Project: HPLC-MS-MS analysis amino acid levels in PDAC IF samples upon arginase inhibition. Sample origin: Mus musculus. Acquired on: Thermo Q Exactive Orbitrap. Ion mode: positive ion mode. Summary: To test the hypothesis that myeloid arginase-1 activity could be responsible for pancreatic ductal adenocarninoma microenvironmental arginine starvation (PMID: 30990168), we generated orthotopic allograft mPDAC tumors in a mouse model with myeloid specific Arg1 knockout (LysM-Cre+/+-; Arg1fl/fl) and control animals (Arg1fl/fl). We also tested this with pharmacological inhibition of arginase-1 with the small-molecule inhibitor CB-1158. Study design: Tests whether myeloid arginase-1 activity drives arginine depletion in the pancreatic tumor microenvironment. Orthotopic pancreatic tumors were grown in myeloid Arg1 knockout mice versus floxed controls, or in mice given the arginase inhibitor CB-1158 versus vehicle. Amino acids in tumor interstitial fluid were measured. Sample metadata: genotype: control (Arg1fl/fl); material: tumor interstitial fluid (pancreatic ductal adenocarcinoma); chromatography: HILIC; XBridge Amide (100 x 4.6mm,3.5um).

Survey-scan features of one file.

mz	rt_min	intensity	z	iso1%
337.2364	4.23	3.9e4	-	-
98.0712	4.23	3.3e4	-	-
61.0479	4.23	2.6e4	-	-
400.3776	4.25	3.4e5	1	28
335.2211	4.25	2.7e5	-	-
282.2790	4.25	2.6e5	-	-
456.4040	4.25	2.5e5	-	-
258.2791	4.25	2.2e5	-	-
212.1644	4.25	2.0e5	-	-
314.3416	4.25	1.9e5	-	-
495.2560	4.25	1.8e5	-	-
174.1311	4.25	1.8e5	-	-
432.1929	4.25	1.7e5	-	-
242.2842	4.25	1.6e5	-	-
396.3105	4.25	1.6e5	-	-
430.3010	4.25	1.5e5	-	-
299.1614	4.25	1.5e5	-	-
451.2296	4.25	1.4e5	-	-
203.0077	4.25	1.3e5	-	-
244.0344	4.25	1.1e5	-	-
215.1753	4.25	1.1e5	-	-
422.2840	4.25	1.0e5	2	53
184.0732	4.25	1.0e5	-	-
193.1433	4.25	9.4e4	-	-
298.2738	4.25	8.8e4	-	-
454.3897	4.25	8.6e4	-	-
444.2987	4.25	8.4e4	-	-
423.2739	4.25	8.3e4	-	-
368.2795	4.25	7.3e4	-	-
344.2785	4.25	7.3e4	-	-
89.0575	4.25	6.9e4	-	-
343.1881	4.25	6.9e4	-	-
398.2895	4.25	5.7e4	-	-
231.0992	4.25	5.6e4	-	-
268.1310	4.25	5.2e4	-	-
375.2141	4.25	4.5e4	-	-
94.0651	4.25	3.3e4	-	-
256.2998	4.27	6.6e5	1	18
302.3051	4.27	5.8e5	1	21
448.3415	4.27	5.8e5	1	35
